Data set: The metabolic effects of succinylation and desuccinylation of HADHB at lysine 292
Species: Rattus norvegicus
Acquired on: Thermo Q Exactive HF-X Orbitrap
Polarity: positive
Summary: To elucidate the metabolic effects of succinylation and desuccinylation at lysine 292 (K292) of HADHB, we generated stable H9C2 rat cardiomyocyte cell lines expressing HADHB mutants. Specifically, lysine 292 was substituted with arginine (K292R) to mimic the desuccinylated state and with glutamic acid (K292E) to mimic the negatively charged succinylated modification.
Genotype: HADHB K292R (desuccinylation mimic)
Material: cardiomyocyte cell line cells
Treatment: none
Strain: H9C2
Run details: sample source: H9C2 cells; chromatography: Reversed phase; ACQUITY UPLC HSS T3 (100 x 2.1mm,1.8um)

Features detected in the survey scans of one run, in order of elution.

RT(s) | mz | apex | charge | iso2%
170 | 689.609 | 9.9e5 | - | -
170 | 197.079 | 7.8e5 | - | -
170 | 302.473 | 6.1e6 | 3 | -
170 | 84.045 | 4.4e6 | - | -
170 | 695.073 | 3.3e6 | - | -
170 | 615.691 | 3.2e6 | - | -
170 | 612.064 | 2.6e6 | - | -
170 | 180.066 | 1.9e6 | - | -
170 | 204.995 | 1.8e6 | - | -
170 | 556.320 | 1.7e6 | - | -
170 | 707.788 | 1.7e6 | - | -
170 | 710.941 | 1.5e6 | - | -
170 | 160.133 | 1.3e6 | - | -
170 | 391.215 | 1.3e6 | - | -
170 | 391.473 | 1.0e6 | - | -
170 | 78.899 | 9.8e5 | - | -
170 | 733.088 | 9.4e5 | - | -
170 | 608.314 | 9.2e5 | - | -
170 | 129.066 | 7.9e5 | - | -
170 | 155.364 | 7.8e5 | - | -
170 | 102.038 | 7.6e5 | - | -
170 | 177.515 | 7.3e5 | - | -
171 | 406.163 | 7.4e6 | 1 | -
171 | 383.889 | 5.6e6 | 3 | -
171 | 619.320 | 4.4e6 | - | -
171 | 140.073 | 3.9e6 | - | -
171 | 357.706 | 2.7e6 | - | -
171 | 695.216 | 2.5e6 | - | -
171 | 336.858 | 2.2e6 | - | -
171 | 614.312 | 2.2e6 | - | -
171 | 828.927 | 2.2e6 | - | -
171 | 703.502 | 1.6e6 | - | -
171 | 585.981 | 1.6e6 | - | -
171 | 707.646 | 1.5e6 | - | -
171 | 360.526 | 1.3e6 | - | -
171 | 169.977 | 1.2e6 | - | -
171 | 146.019 | 1.0e6 | - | -
171 | 239.090 | 8.6e5 | - | -
171 | 126.033 | 8.5e5 | - | -
171 | 78.915 | 8.1e5 | - | -
172 | 297.159 | 7.7e6 | 2 | -
172 | 417.491 | 4.2e6 | 2 | -
172 | 190.089 | 3.5e6 | - | -
172 | 620.945 | 3.3e6 | - | -
172 | 393.724 | 3.0e6 | - | -
172 | 417.739 | 3.0e6 | - | -
172 | 245.186 | 2.8e6 | - | -
172 | 623.317 | 2.1e6 | - | -
172 | 550.505 | 2.0e6 | - | -
172 | 440.242 | 1.6e6 | - | -
172 | 153.011 | 1.2e6 | - | -
172 | 238.160 | 1.1e6 | - | -
172 | 91.505 | 9.1e5 | - | -
172 | 78.867 | 8.9e5 | - | -
172 | 131.053 | 8.6e5 | - | -
173 | 387.479 | 2.8e6 | - | -
173 | 777.740 | 2.7e6 | 3 | -
173 | 336.226 | 2.7e6 | - | -
173 | 506.522 | 2.2e6 | - | -
173 | 439.988 | 1.9e6 | - | -
173 | 415.268 | 1.9e6 | - | -
173 | 701.782 | 1.6e6 | - | -
173 | 524.297 | 1.5e6 | - | -
173 | 439.736 | 1.4e6 | - | -
173 | 703.933 | 1.1e6 | - | -
173 | 335.514 | 1.0e6 | - | -
173 | 153.993 | 8.6e5 | - | -
173 | 251.047 | 7.6e5 | - | -
173 | 566.972 | 5.4e6 | 3 | -
173 | 393.474 | 5.3e6 | 2 | -
173 | 386.235 | 4.2e6 | 2 | -
173 | 431.826 | 3.2e6 | - | -
173 | 624.328 | 2.8e6 | - | -
173 | 97.992 | 2.5e6 | - | -
173 | 717.706 | 2.4e6 | 3 | -
173 | 387.730 | 2.0e6 | - | -
173 | 316.505 | 2.0e6 | 3 | -
173 | 313.163 | 2.0e6 | - | -
173 | 765.398 | 1.1e6 | - | -
173 | 210.009 | 9.6e5 | - | -
173 | 152.016 | 7.7e5 | - | -
174 | 538.531 | 9.3e6 | 2 | -
174 | 754.158 | 5.5e6 | - | -
174 | 354.145 | 3.3e6 | 1 | -
174 | 138.091 | 2.9e6 | - | -
174 | 624.183 | 2.1e6 | - | -
174 | 624.033 | 2.0e6 | - | -
174 | 393.223 | 1.9e6 | - | -
174 | 587.453 | 1.3e6 | - | -
174 | 245.137 | 1.2e6 | - | -
174 | 223.094 | 1.0e6 | - | -
175 | 754.408 | 4.5e6 | - | -
175 | 753.905 | 2.6e6 | 1 | -
175 | 470.297 | 2.5e6 | - | -
175 | 144.982 | 2.3e6 | - | -
175 | 624.468 | 1.6e6 | - | -
175 | 587.309 | 1.4e6 | - | -
175 | 545.481 | 1.4e6 | - | -
175 | 461.226 | 1.3e6 | - | -
175 | 823.421 | 1.0e6 | - | -
175 | 124.076 | 8.8e5 | - | -
175 | 523.281 | 8.3e5 | - | -
176 | 393.529 | 1.6e6 | 3 | -
176 | 612.320 | 1.2e6 | - | -
176 | 545.678 | 1.2e6 | - | -
176 | 125.060 | 1.0e6 | - | -
176 | 268.998 | 8.3e5 | - | -
176 | 285.157 | 7.6e6 | 3 | -
176 | 379.224 | 7.2e6 | 2 | -
176 | 560.992 | 6.6e6 | 3 | -
176 | 706.084 | 4.8e6 | - | -
176 | 617.699 | 4.7e6 | - | -
176 | 706.367 | 3.5e6 | - | -
176 | 754.659 | 2.9e6 | - | -
176 | 706.517 | 2.8e6 | - | -
176 | 398.223 | 2.3e6 | 3 | -
176 | 298.920 | 2.0e6 | - | -
176 | 435.749 | 1.7e6 | - | -
176 | 299.171 | 1.3e6 | - | -
176 | 429.240 | 8.2e5 | - | -
176 | 93.070 | 7.5e5 | - | -
177 | 262.111 | 4.2e6 | - | -
177 | 549.959 | 2.0e6 | - | -
177 | 435.499 | 1.9e6 | - | -
177 | 931.146 | 1.8e6 | 3 | -
177 | 823.766 | 1.5e6 | - | -
177 | 406.748 | 1.5e6 | - | -
177 | 427.232 | 1.4e6 | - | -
177 | 105.034 | 1.3e6 | - | -
177 | 472.276 | 1.2e6 | - | -
177 | 993.701 | 1.1e6 | - | -
177 | 624.611 | 9.8e5 | - | -
178 | 549.620 | 5.9e6 | - | -
178 | 705.943 | 4.3e6 | - | -
178 | 144.175 | 3.2e6 | - | -
178 | 408.882 | 1.7e6 | 3 | -
178 | 271.077 | 1.0e6 | - | -
179 | 706.225 | 5.6e6 | - | -
179 | 393.209 | 3.4e6 | 1 | -
179 | 388.734 | 2.7e6 | - | -
179 | 705.792 | 2.4e6 | - | -
179 | 388.984 | 2.2e6 | - | -
179 | 606.370 | 2.2e6 | 2 | -
179 | 757.661 | 1.7e6 | - | -
179 | 475.935 | 1.4e6 | 3 | -
179 | 418.488 | 1.4e6 | - | -
179 | 517.976 | 1.3e6 | - | -
179 | 611.319 | 1.3e6 | - | -
179 | 389.229 | 1.2e6 | - | -
179 | 310.114 | 9.0e5 | - | -
179 | 319.172 | 8.0e5 | - | -
179 | 549.399 | 9.4e6 | - | -
179 | 404.585 | 3.9e6 | 3 | -
179 | 307.163 | 1.8e6 | - | -
179 | 549.843 | 1.8e6 | - | -
179 | 479.268 | 1.6e6 | 2 | -
179 | 823.929 | 1.1e6 | - | -
179 | 357.942 | 1.0e6 | - | -
179 | 370.195 | 1.0e6 | - | -
179 | 615.947 | 9.6e5 | - | -
179 | 112.113 | 9.0e5 | - | -
180 | 549.510 | 7.4e6 | - | -
180 | 371.227 | 5.7e6 | 1 | -
180 | 549.731 | 4.6e6 | - | -
180 | 265.176 | 4.4e6 | - | -
180 | 618.449 | 3.9e6 | - | -
180 | 402.219 | 2.6e6 | 2 | -
180 | 306.912 | 2.3e6 | - | -
180 | 705.802 | 2.1e6 | - | -
180 | 618.573 | 2.1e6 | - | -
180 | 366.893 | 2.0e6 | - | -
180 | 706.656 | 2.0e6 | - | -
180 | 823.600 | 1.7e6 | - | -
180 | 409.184 | 1.5e6 | - | -
180 | 565.289 | 1.2e6 | - | -
180 | 129.055 | 8.2e5 | - | -
180 | 113.096 | 7.9e5 | - | -
181 | 549.289 | 6.8e6 | - | -
181 | 549.179 | 2.3e6 | - | -
181 | 356.443 | 2.3e6 | - | -
181 | 594.805 | 1.3e6 | - | -
181 | 493.263 | 1.2e6 | - | -
181 | 449.646 | 1.0e6 | - | -
181 | 589.307 | 9.0e5 | - | -
181 | 347.698 | 8.8e5 | - | -
181 | 422.734 | 8.4e5 | - | -
182 | 473.923 | 6.0e6 | 3 | -
182 | 213.110 | 1.3e6 | - | -
182 | 387.716 | 1.1e6 | - | -
182 | 352.190 | 1.1e6 | - | -
182 | 449.846 | 8.8e5 | - | -
182 | 156.048 | 8.4e5 | - | -
182 | 352.439 | 8.3e5 | - | -
182 | 100.040 | 8.1e5 | - | -
182 | 638.798 | 5.4e6 | 2 | -
182 | 434.429 | 4.2e6 | - | -
182 | 367.229 | 1.7e6 | - | -
182 | 438.644 | 1.3e6 | - | -
182 | 149.118 | 1.1e6 | - | -
182 | 255.121 | 1.0e6 | - | -
182 | 291.087 | 8.2e5 | - | -
183 | 493.705 | 2.4e6 | 2 | -
183 | 986.393 | 2.2e6 | 1 | -
183 | 419.233 | 2.0e6 | - | -
183 | 171.100 | 1.8e6 | - | -
183 | 434.631 | 1.5e6 | - | -
183 | 722.375 | 1.4e6 | 3 | -
183 | 438.441 | 1.3e6 | - | -
183 | 188.128 | 1.1e6 | - | -
183 | 341.865 | 8.7e5 | - | -
184 | 542.036 | 5.1e6 | 2 | -
184 | 542.287 | 4.9e6 | 2 | -
184 | 421.751 | 4.3e6 | 2 | -
184 | 572.290 | 3.4e6 | - | -
184 | 620.826 | 1.6e6 | - | -
184 | 354.700 | 1.3e6 | - | -
184 | 285.668 | 1.3e6 | - | -
184 | 104.031 | 9.4e5 | - | -
184 | 453.577 | 9.2e5 | - | -
184 | 182.081 | 8.2e5 | - | -
184 | 341.531 | 7.6e5 | - | -
185 | 219.113 | 6.6e6 | 1 | -
185 | 172.133 | 5.9e6 | - | -
185 | 102.092 | 4.7e6 | - | -
185 | 202.086 | 4.5e6 | - | -
185 | 429.236 | 1.4e6 | - | -
185 | 428.988 | 1.3e6 | - | -
185 | 456.237 | 8.9e5 | - | -
185 | 456.038 | 8.5e5 | - | -
185 | 459.740 | 3.2e6 | 2 | -
185 | 307.143 | 1.3e6 | 3 | -
185 | 387.966 | 1.2e6 | - | -
185 | 160.076 | 8.6e5 | - | -
185 | 445.120 | 7.3e5 | - | -
186 | 409.570 | 6.3e6 | 3 | -
186 | 424.748 | 1.7e6 | - | -
186 | 619.316 | 1.2e6 | - | -
186 | 466.933 | 9.8e5 | - | -
186 | 684.208 | 8.0e5 | - | -
186 | 112.051 | 7.4e5 | - | -
187 | 80.050 | 7.7e6 | - | -
187 | 327.731 | 6.3e6 | 2 | -
187 | 424.498 | 1.8e6 | 2 | -
187 | 293.352 | 1.7e6 | - | -
187 | 366.688 | 1.7e6 | - | -
187 | 221.105 | 1.7e6 | - | -
187 | 176.105 | 1.3e6 | - | -
187 | 392.485 | 1.2e6 | - | -
187 | 481.767 | 1.1e6 | - | -
187 | 795.406 | 9.4e5 | 2 | -
187 | 153.993 | 7.4e5 | - | -
188 | 502.512 | 7.1e6 | - | -
188 | 215.126 | 5.7e6 | - | -
188 | 402.740 | 4.8e6 | 2 | -
188 | 402.991 | 4.4e6 | 2 | -
188 | 370.678 | 2.6e6 | 2 | -
188 | 366.439 | 2.5e6 | 2 | -
188 | 409.255 | 2.1e6 | - | -
188 | 795.660 | 1.9e6 | - | -
188 | 193.143 | 1.5e6 | - | -
188 | 392.237 | 1.4e6 | 2 | -
188 | 431.748 | 1.4e6 | - | -
188 | 669.344 | 1.3e6 | - | -
188 | 296.356 | 8.6e5 | - | -
188 | 471.266 | 7.9e5 | - | -
188 | 565.663 | 7.9e5 | 3 | -
188 | 93.070 | 7.4e5 | - | -
188 | 502.264 | 5.5e6 | 2 | -
188 | 713.862 | 2.0e6 | 2 | -
188 | 486.658 | 2.0e6 | - | -
188 | 410.733 | 1.9e6 | - | -
188 | 293.553 | 1.8e6 | - | -
188 | 561.962 | 1.8e6 | 3 | -
188 | 503.014 | 1.6e6 | - | -
188 | 410.984 | 1.4e6 | - | -
188 | 536.652 | 1.3e6 | 3 | -
188 | 486.858 | 1.3e6 | - | -
188 | 431.498 | 1.2e6 | - | -
188 | 424.563 | 1.0e6 | - | -
188 | 146.980 | 9.4e5 | - | -
189 | 508.958 | 7.0e6 | 3 | -
189 | 415.254 | 3.9e6 | - | -
189 | 379.864 | 3.9e6 | 3 | -
189 | 289.830 | 2.1e6 | 3 | -
189 | 369.944 | 1.5e6 | 2 | -
189 | 346.852 | 1.2e6 | - | -
189 | 453.209 | 1.1e6 | - | -
189 | 632.314 | 1.1e6 | - | -
190 | 437.235 | 3.0e6 | 1 | -
190 | 351.202 | 1.5e6 | - | -
190 | 463.762 | 1.3e6 | 2 | -
190 | 458.251 | 9.6e5 | - | -
190 | 233.084 | 8.2e5 | - | -
190 | 568.279 | 7.9e5 | - | -
190 | 112.896 | 7.4e5 | - | -
191 | 344.009 | 3.9e6 | - | -
191 | 344.210 | 3.5e6 | - | -
191 | 435.251 | 1.9e6 | - | -
191 | 608.322 | 1.7e6 | - | -
191 | 435.000 | 1.7e6 | 2 | -
191 | 819.921 | 1.5e6 | 2 | -
191 | 351.454 | 9.7e5 | - | -
191 | 113.096 | 8.9e5 | - | -
191 | 486.270 | 8.9e5 | - | -
191 | 611.183 | 7.7e5 | - | -
191 | 429.761 | 3.2e6 | - | -
191 | 602.836 | 2.2e6 | 2 | -
191 | 353.453 | 1.3e6 | - | -
191 | 320.437 | 1.2e6 | - | -
191 | 573.920 | 1.1e6 | - | -
191 | 151.097 | 1.0e6 | - | -
191 | 388.484 | 9.9e5 | - | -
191 | 732.034 | 8.3e5 | - | -
191 | 573.720 | 8.2e5 | - | -
191 | 325.679 | 7.8e5 | - | -
191 | 390.563 | 7.8e5 | - | -
191 | 201.088 | 7.6e5 | - | -
192 | 450.593 | 5.3e6 | 3 | -
192 | 338.946 | 3.5e6 | - | -
192 | 344.410 | 2.7e6 | - | -
192 | 268.649 | 2.3e6 | 2 | -
192 | 478.268 | 2.1e6 | - | -
192 | 891.640 | 2.1e6 | - | -
192 | 480.063 | 2.0e6 | - | -
192 | 478.432 | 1.8e6 | - | -
192 | 353.704 | 1.4e6 | - | -
192 | 605.810 | 1.4e6 | - | -
192 | 426.912 | 1.1e6 | - | -
192 | 356.524 | 1.1e6 | - | -
192 | 282.965 | 1.1e6 | - | -
192 | 675.889 | 1.0e6 | - | -
192 | 295.896 | 9.0e5 | - | -
192 | 506.783 | 8.9e5 | - | -
192 | 157.122 | 7.8e5 | - | -
192 | 268.998 | 7.4e5 | - | -
193 | 579.308 | 7.1e6 | 2 | -
193 | 430.011 | 3.2e6 | - | -
193 | 891.497 | 1.8e6 | - | -
193 | 480.265 | 1.8e6 | - | -
193 | 479.866 | 1.5e6 | - | -
193 | 608.071 | 1.4e6 | - | -
193 | 891.923 | 1.1e6 | - | -
193 | 489.514 | 1.1e6 | - | -
193 | 599.827 | 9.2e5 | - | -
193 | 572.682 | 9.0e5 | - | -
193 | 724.199 | 8.6e5 | - | -
194 | 430.261 | 2.0e6 | - | -
194 | 891.354 | 1.5e6 | - | -
194 | 489.263 | 1.3e6 | - | -
194 | 518.945 | 9.5e5 | 3 | -
194 | 238.160 | 8.6e5 | - | -
194 | 600.079 | 8.5e5 | - | -
194 | 183.113 | 8.3e5 | - | -
194 | 413.841 | 2.6e6 | - | -
194 | 481.212 | 2.3e6 | - | -
194 | 891.780 | 1.0e6 | - | -
194 | 160.043 | 1.0e6 | - | -
194 | 525.271 | 1.0e6 | - | -
194 | 390.983 | 1.0e6 | - | -
194 | 260.186 | 8.3e5 | - | -
194 | 423.743 | 7.5e5 | - | -
195 | 116.107 | 7.0e6 | - | -
195 | 241.110 | 5.3e6 | 2 | -
195 | 212.118 | 3.7e6 | - | -
195 | 440.682 | 1.3e6 | - | -
195 | 507.282 | 1.2e6 | - | -
195 | 335.127 | 9.6e5 | - | -
195 | 414.442 | 9.6e5 | - | -
196 | 595.294 | 5.3e6 | 2 | -
196 | 576.050 | 3.1e6 | 2 | -
196 | 505.767 | 2.7e6 | 2 | -
196 | 194.081 | 2.4e6 | - | -
196 | 414.041 | 2.1e6 | - | -
196 | 313.193 | 2.0e6 | - | -
196 | 151.005 | 1.8e6 | - | -
196 | 120.056 | 1.6e6 | - | -
196 | 375.429 | 1.1e6 | - | -
196 | 724.365 | 9.5e5 | - | -
196 | 391.235 | 9.2e5 | - | -
196 | 174.113 | 7.9e5 | - | -
196 | 427.249 | 7.9e5 | - | -
196 | 577.709 | 7.7e5 | - | -
197 | 577.561 | 4.8e6 | 2 | -
197 | 577.814 | 4.0e6 | - | -
197 | 555.805 | 3.0e6 | - | -
197 | 575.799 | 3.0e6 | 2 | -
197 | 313.025 | 2.6e6 | - | -
197 | 555.554 | 2.2e6 | 2 | -
197 | 880.355 | 2.1e6 | 1 | -
197 | 459.281 | 2.0e6 | - | -
197 | 620.884 | 1.3e6 | - | -
197 | 478.260 | 1.2e6 | - | -
197 | 769.745 | 1.2e6 | - | -
197 | 355.693 | 8.5e5 | - | -
197 | 497.237 | 7.4e5 | - | -
197 | 233.095 | 9.5e6 | 1 | -
197 | 446.258 | 4.2e6 | - | -
197 | 359.448 | 2.6e6 | - | -
197 | 481.261 | 2.1e6 | 3 | -
197 | 478.593 | 1.7e6 | 3 | -
